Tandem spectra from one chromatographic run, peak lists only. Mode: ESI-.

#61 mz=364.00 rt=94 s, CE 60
- main peaks [>10%]: 307.12; 191.25; 166.92; 164.93; 158.98; 146.46; 146.43; 146.40; 115.72; 115.70; 115.68; 108.03; 105.95; 105.94; 105.92; 101.81; 101.78; 100.00; 97.37; 96.88; 93.73; 93.71; 93.70; 77.46; 77.45; 77.44; 66.05

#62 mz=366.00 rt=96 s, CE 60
- main peaks [>10%]: 307.12; 191.24; 166.92; 146.42; 115.69; 108.03; 105.93; 101.81; 101.78; 93.71; 77.44; 66.05

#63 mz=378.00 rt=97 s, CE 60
- other peaks [<10%]: 146.45; 108.03; 105.92; 101.81; 100.00; 96.88; 77.44; 66.05
- main peaks [>10%]: 374.84; 311.14; 257.13; 174.96; 146.42; 115.71; 115.69; 115.67; 105.94; 101.78; 93.72; 93.71; 93.70; 77.46; 77.45

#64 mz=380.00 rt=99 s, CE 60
- other peaks [<10%]: 374.85; 191.25; 86.55; 66.05
- main peaks [>10%]: 311.14; 174.96; 146.42; 115.69; 105.94; 101.78; 93.71; 77.45

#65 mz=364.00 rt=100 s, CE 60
- main peaks [>10%]: 307.12; 166.92; 164.93; 158.98; 146.46; 146.43; 146.41; 115.72; 115.70; 115.67; 108.03; 105.96; 105.94; 101.82; 101.79; 100.00; 93.73; 93.72; 93.70; 92.93; 86.56; 77.46; 77.45; 77.44; 66.05

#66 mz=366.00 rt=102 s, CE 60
- main peaks [>10%]: 307.12; 191.26; 166.92; 146.46; 146.43; 146.40; 115.72; 115.70; 115.67; 105.96; 105.94; 105.92; 101.82; 101.79; 100.00; 93.73; 93.72; 93.70; 92.93; 86.56; 77.46; 77.45; 77.44; 66.05

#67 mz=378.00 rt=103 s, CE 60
- other peaks [<10%]: 376.25; 374.87; 146.46; 115.68; 101.79; 100.00; 77.45; 66.05
- main peaks [>10%]: 300.20; 174.96; 146.43; 115.70; 105.94; 93.72

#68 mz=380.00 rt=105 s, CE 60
- other peaks [<10%]: 374.90; 345.16; 101.83; 101.79; 86.56; 66.05
- main peaks [>10%]: 174.96; 146.44; 115.71; 105.95; 93.73; 77.46

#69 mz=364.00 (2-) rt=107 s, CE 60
- main peaks [>10%]: 374.90; 349.17; 307.12; 191.28; 166.92; 164.93; 158.98; 146.48; 146.45; 146.43; 115.73; 115.71; 115.70; 115.69; 115.67; 105.97; 105.95; 105.94; 101.83; 101.80; 100.00; 93.74; 93.72; 86.56; 77.47; 77.45; 66.05

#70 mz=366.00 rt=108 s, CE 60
- main peaks [>10%]: 307.12; 146.44; 115.71; 108.03; 105.95; 102.96; 101.79; 96.88; 93.72; 92.93; 86.56; 77.46; 66.05

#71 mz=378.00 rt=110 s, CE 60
- other peaks [<10%]: 376.25; 374.91; 146.47; 146.42; 115.74; 115.69; 108.03; 105.97; 105.93; 101.83; 101.82; 101.80; 100.00; 93.74; 93.71; 86.57; 77.47; 77.46; 77.45; 66.05
- main peaks [>10%]: 300.20; 174.96; 146.45; 115.71; 105.95; 93.73

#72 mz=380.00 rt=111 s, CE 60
- other peaks [<10%]: 374.90; 345.15; 146.45; 115.72; 115.69; 108.03; 105.95; 101.80; 100.00; 93.73; 77.46; 66.05
- main peaks [>10%]: 174.96

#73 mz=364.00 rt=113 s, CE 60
- main peaks [>10%]: 307.12; 191.26; 166.92; 164.93; 158.98; 146.46; 146.43; 146.40; 115.72; 115.70; 115.68; 105.96; 105.94; 105.92; 101.79; 100.00; 93.73; 93.72; 93.70; 86.56; 77.46; 77.45; 77.44; 66.05

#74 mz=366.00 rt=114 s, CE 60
- main peaks [>10%]: 349.17; 307.12; 191.26; 166.92; 146.46; 146.43; 146.41; 115.72; 115.70; 115.68; 105.96; 105.94; 105.93; 102.96; 101.82; 101.79; 100.00; 93.74; 93.72; 93.71; 92.93; 86.56; 77.46; 77.45; 77.44; 66.05

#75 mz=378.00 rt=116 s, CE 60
- other peaks [<10%]: 376.25; 374.87; 300.20; 146.43; 115.72; 105.95; 101.79; 100.00; 93.72; 77.45; 66.05
- main peaks [>10%]: 174.96; 115.70

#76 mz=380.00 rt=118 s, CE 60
- other peaks [<10%]: 374.86; 146.43; 115.70; 108.03; 105.95; 100.00; 93.72; 77.46; 66.05
- main peaks [>10%]: 345.15; 174.96

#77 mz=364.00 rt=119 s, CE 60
- main peaks [>10%]: 349.17; 307.12; 166.92; 164.93; 158.98; 146.46; 146.43; 146.40; 115.71; 115.69; 115.67; 115.66; 108.03; 105.94; 105.92; 101.81; 101.80; 101.78; 93.73; 93.71; 93.70; 92.93; 77.46; 77.45; 77.44; 66.05

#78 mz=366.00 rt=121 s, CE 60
- main peaks [>10%]: 349.17; 307.12; 191.26; 166.92; 146.43; 115.70; 105.94; 102.96; 101.82; 101.78; 93.72; 92.93; 77.45; 66.05

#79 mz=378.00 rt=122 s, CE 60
- other peaks [<10%]: 374.85; 242.94; 191.25; 146.45; 146.43; 146.43; 146.40; 115.72; 115.70; 115.69; 115.68; 108.03; 105.96; 105.94; 105.92; 104.95; 101.81; 101.79; 101.78; 100.00; 93.71; 77.46; 77.45; 77.44; 66.05
- main peaks [>10%]: 376.25; 174.96

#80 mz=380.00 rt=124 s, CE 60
- other peaks [<10%]: 374.88; 244.96; 242.94; 191.27; 146.96; 146.47; 146.41; 115.72; 115.70; 115.69; 105.96; 105.94; 105.93; 101.81; 101.79; 100.00; 93.73; 93.72; 93.70; 86.56; 77.46; 77.45; 77.44; 66.05
- main peaks [>10%]: 345.15; 174.96; 146.44

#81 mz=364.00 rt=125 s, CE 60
- main peaks [>10%]: 349.17; 307.12; 191.27; 166.92; 164.93; 158.98; 146.46; 146.44; 146.42; 115.72; 115.70; 115.68; 105.96; 105.95; 102.96; 101.82; 101.81; 101.79; 100.00; 93.73; 93.72; 93.71; 92.93; 77.47; 77.45; 77.44; 66.05

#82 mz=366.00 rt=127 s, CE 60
- main peaks [>10%]: 349.17; 307.12; 238.94; 166.92; 146.43; 115.70; 115.68; 105.96; 102.96; 101.82; 100.00; 93.72; 92.93; 77.44; 66.05

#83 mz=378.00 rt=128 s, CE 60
- other peaks [<10%]: 374.86; 242.94; 146.43; 115.70; 105.94; 101.78; 100.00; 93.71; 86.56; 77.45; 66.05
- main peaks [>10%]: 376.25; 174.96

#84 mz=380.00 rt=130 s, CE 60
- other peaks [<10%]: 374.89; 242.94; 191.27; 146.47; 146.44; 115.72; 115.71; 115.69; 108.03; 105.97; 105.95; 105.93; 101.82; 101.79; 100.00; 93.74; 93.72; 93.71; 86.56; 77.47; 77.45; 77.44; 66.05
- main peaks [>10%]: 345.15; 174.96

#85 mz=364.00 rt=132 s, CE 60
- main peaks [>10%]: 307.12; 191.29; 166.92; 164.93; 158.98; 146.48; 146.45; 146.42; 115.74; 115.72; 115.70; 108.03; 105.98; 105.96; 101.83; 101.82; 101.81; 100.00; 93.75; 93.73; 93.72; 92.93; 77.47; 77.46; 77.46; 66.05

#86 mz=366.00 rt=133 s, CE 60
- main peaks [>10%]: 349.17; 307.12; 191.27; 166.92; 146.47; 146.44; 146.41; 115.73; 115.71; 115.68; 108.03; 105.97; 105.95; 105.93; 102.96; 101.83; 101.81; 101.79; 100.00; 96.88; 93.73; 93.72; 92.93; 86.56; 77.47; 77.46; 77.45; 66.05

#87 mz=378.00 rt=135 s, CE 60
- other peaks [<10%]: 374.87; 242.94; 146.96; 146.46; 146.46; 146.43; 115.72; 115.70; 115.69; 115.68; 105.95; 105.94; 104.95; 101.81; 101.78; 100.00; 93.73; 93.72; 93.71; 77.46; 77.46; 77.45; 77.45; 66.05
- main peaks [>10%]: 376.25; 174.96

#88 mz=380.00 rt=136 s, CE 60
- other peaks [<10%]: 374.88; 244.96; 242.94; 146.44; 115.71; 105.95; 101.79; 93.72; 77.45
- main peaks [>10%]: 345.15; 174.96

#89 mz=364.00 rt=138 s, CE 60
- main peaks [>10%]: 307.12; 191.27; 166.92; 164.93; 158.98; 146.47; 146.45; 146.42; 115.73; 115.71; 115.69; 115.66; 105.97; 105.95; 105.93; 101.82; 101.80; 100.00; 93.74; 93.73; 93.71; 92.93; 77.47; 77.46; 77.45; 66.05

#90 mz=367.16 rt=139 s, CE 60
- main peaks [>10%]: 367.16; 349.17; 307.12; 166.92; 146.45; 146.43; 146.40; 115.71; 115.69; 115.67; 115.65; 105.96; 105.94; 105.92; 102.96; 101.81; 101.79; 94.93; 93.73; 93.71; 93.70; 92.93; 86.56; 77.46; 77.45; 77.44; 66.05

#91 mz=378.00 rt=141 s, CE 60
- other peaks [<10%]: 374.87; 242.94; 191.26; 146.96; 146.46; 146.43; 146.40; 115.72; 115.70; 115.68; 108.03; 105.96; 105.94; 105.92; 104.95; 101.82; 101.80; 101.79; 100.00; 93.73; 93.72; 93.70; 77.46; 77.45; 77.44; 66.05
- main peaks [>10%]: 376.25; 174.96

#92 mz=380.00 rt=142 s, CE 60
- other peaks [<10%]: 374.88; 244.96; 242.94; 146.96; 146.46; 146.43; 146.40; 115.72; 115.70; 115.68; 105.95; 105.92; 101.82; 101.79; 100.00; 93.73; 93.72; 93.71; 77.46; 77.45; 77.44; 66.05
- main peaks [>10%]: 345.15; 174.96

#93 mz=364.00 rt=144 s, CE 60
- main peaks [>10%]: 349.17; 307.12; 191.26; 166.92; 164.93; 159.98; 158.98; 146.47; 146.44; 146.41; 115.72; 115.71; 115.70; 115.68; 105.96; 105.94; 105.92; 102.96; 101.79; 100.00; 93.73; 93.72; 93.70; 92.93; 77.47; 77.46; 77.44; 66.05

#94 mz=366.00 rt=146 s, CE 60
- main peaks [>10%]: 349.17; 307.12; 255.11; 166.92; 146.47; 146.44; 146.41; 115.72; 115.71; 115.70; 115.68; 108.03; 105.95; 105.93; 102.96; 101.82; 101.79; 100.00; 93.73; 93.72; 93.72; 92.93; 86.56; 77.47; 77.46; 77.46; 66.05

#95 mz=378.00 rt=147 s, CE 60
- other peaks [<10%]: 374.88; 242.94; 191.26; 146.47; 146.43; 146.40; 115.72; 115.70; 115.68; 105.96; 105.95; 105.93; 104.95; 101.81; 101.78; 100.00; 93.73; 93.72; 93.71; 86.56; 77.46; 77.45; 77.44; 66.05
- main peaks [>10%]: 376.25; 174.96

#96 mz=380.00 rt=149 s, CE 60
- other peaks [<10%]: 374.84; 345.15; 345.14; 244.96; 242.94; 191.25; 175.96; 146.96; 146.45; 146.42; 146.39; 115.71; 115.69; 115.67; 105.96; 105.94; 105.92; 101.80; 101.78; 93.73; 93.71; 93.70; 86.55; 77.46; 77.45; 77.44; 66.05
- main peaks [>10%]: 174.96

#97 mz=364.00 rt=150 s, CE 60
- main peaks [>10%]: 307.12; 191.25; 166.92; 164.93; 158.98; 146.44; 146.43; 146.40; 115.72; 115.70; 115.69; 115.68; 105.95; 105.94; 105.93; 102.96; 101.79; 100.00; 93.72; 93.71; 93.70; 92.93; 86.55; 77.46; 77.45; 77.45; 66.05

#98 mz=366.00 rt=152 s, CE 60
- main peaks [>10%]: 307.12; 166.92; 146.43; 115.70; 105.94; 102.96; 101.78; 100.00; 93.71; 92.93; 77.46; 66.05

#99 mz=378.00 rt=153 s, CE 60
- other peaks [<10%]: 374.86; 242.94; 146.96; 146.46; 146.44; 146.43; 115.72; 115.72; 115.70; 115.70; 115.68; 112.99; 105.94; 105.94; 104.95; 101.81; 100.00; 93.73; 93.72; 93.71; 93.70; 77.47; 77.46; 66.05
- main peaks [>10%]: 376.25; 174.96

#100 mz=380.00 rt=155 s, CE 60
- other peaks [<10%]: 374.92; 374.91; 244.96; 242.94; 175.96; 146.96; 146.45; 146.45; 146.45; 146.44; 115.73; 115.72; 115.71; 115.70; 115.69; 108.03; 105.95; 105.95; 101.81; 100.00; 93.74; 93.73; 93.72; 93.71; 77.47; 77.46; 66.05
- main peaks [>10%]: 174.96

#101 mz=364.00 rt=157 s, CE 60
- main peaks [>10%]: 307.12; 191.27; 166.92; 164.93; 160.98; 158.98; 146.47; 146.44; 146.41; 115.73; 115.70; 115.68; 105.96; 105.94; 102.96; 101.82; 101.79; 93.74; 93.72; 93.71; 92.93; 77.47; 77.45; 77.44; 66.05

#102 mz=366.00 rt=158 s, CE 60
- main peaks [>10%]: 349.17; 307.12; 166.92; 146.46; 146.43; 115.72; 115.70; 115.68; 115.68; 105.96; 105.94; 102.96; 101.81; 101.78; 100.00; 93.73; 93.71; 92.93; 77.46; 77.45; 77.45; 66.05

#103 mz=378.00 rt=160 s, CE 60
- other peaks [<10%]: 374.86; 242.94; 191.26; 146.96; 146.46; 146.43; 146.40; 115.72; 115.70; 115.67; 115.65; 105.96; 105.94; 104.95; 101.81; 101.78; 100.00; 93.73; 93.72; 93.70; 77.46; 77.45; 77.44; 66.05
- main peaks [>10%]: 376.25; 174.96

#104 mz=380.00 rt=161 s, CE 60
- other peaks [<10%]: 374.86; 244.96; 242.94; 175.96; 146.96; 146.46; 146.43; 146.41; 115.71; 115.70; 115.69; 115.67; 105.96; 105.94; 105.92; 101.81; 101.78; 101.78; 100.00; 96.88; 93.73; 93.71; 93.70; 77.46; 77.45; 77.44; 66.05
- main peaks [>10%]: 174.96

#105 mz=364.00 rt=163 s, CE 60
- main peaks [>10%]: 307.12; 166.92; 164.93; 158.98; 146.42; 115.71; 115.70; 105.94; 102.96; 101.79; 93.71; 93.70; 92.93; 77.45; 66.05

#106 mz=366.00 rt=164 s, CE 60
- main peaks [>10%]: 349.17; 307.12; 253.13; 146.42; 115.69; 105.93; 102.96; 101.80; 100.00; 93.71; 92.93; 77.46; 66.05

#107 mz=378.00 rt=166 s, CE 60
- other peaks [<10%]: 374.87; 242.94; 191.26; 146.96; 146.45; 146.43; 115.72; 115.70; 115.70; 115.68; 112.99; 108.03; 105.94; 104.95; 101.82; 101.80; 101.78; 100.00; 93.71; 93.70; 77.45; 66.05
- main peaks [>10%]: 376.25; 174.96

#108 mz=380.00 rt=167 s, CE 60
- other peaks [<10%]: 374.87; 244.96; 242.94; 175.96; 146.96; 146.46; 146.44; 146.43; 146.40; 115.72; 115.72; 115.70; 115.69; 108.03; 105.96; 105.94; 105.94; 101.82; 93.73; 93.72; 93.72; 93.71; 77.45; 66.05
- main peaks [>10%]: 174.96

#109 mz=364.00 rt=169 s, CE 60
- main peaks [>10%]: 349.17; 307.12; 226.96; 166.92; 164.93; 158.98; 146.46; 146.43; 146.41; 115.71; 115.69; 115.67; 105.94; 102.96; 101.82; 101.80; 101.78; 100.00; 93.73; 93.71; 93.70; 92.93; 77.46; 77.45; 77.44; 66.05

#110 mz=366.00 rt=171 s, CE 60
- main peaks [>10%]: 349.17; 307.12; 191.26; 160.98; 146.47; 146.43; 146.40; 115.72; 115.70; 115.68; 108.03; 105.95; 105.93; 102.96; 101.82; 101.80; 101.79; 100.00; 93.73; 93.72; 93.71; 92.93; 77.46; 77.45; 77.44; 66.05

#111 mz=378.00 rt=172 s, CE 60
- other peaks [<10%]: 374.86; 191.25; 146.96; 146.43; 146.40; 115.72; 115.70; 115.68; 105.96; 105.94; 105.92; 104.95; 101.81; 101.78; 93.73; 93.71; 93.70; 86.56; 77.46; 77.45; 77.44; 66.05
- main peaks [>10%]: 376.25; 174.96

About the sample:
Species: Homo sapiens
Instrument: Thermo Scientific LTQ Orbitrap XL
Material: serum
Clinical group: sepsis-induced direct ARDS
Method: S1P LC-MS/MS
Sample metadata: factor: pARDS
Study: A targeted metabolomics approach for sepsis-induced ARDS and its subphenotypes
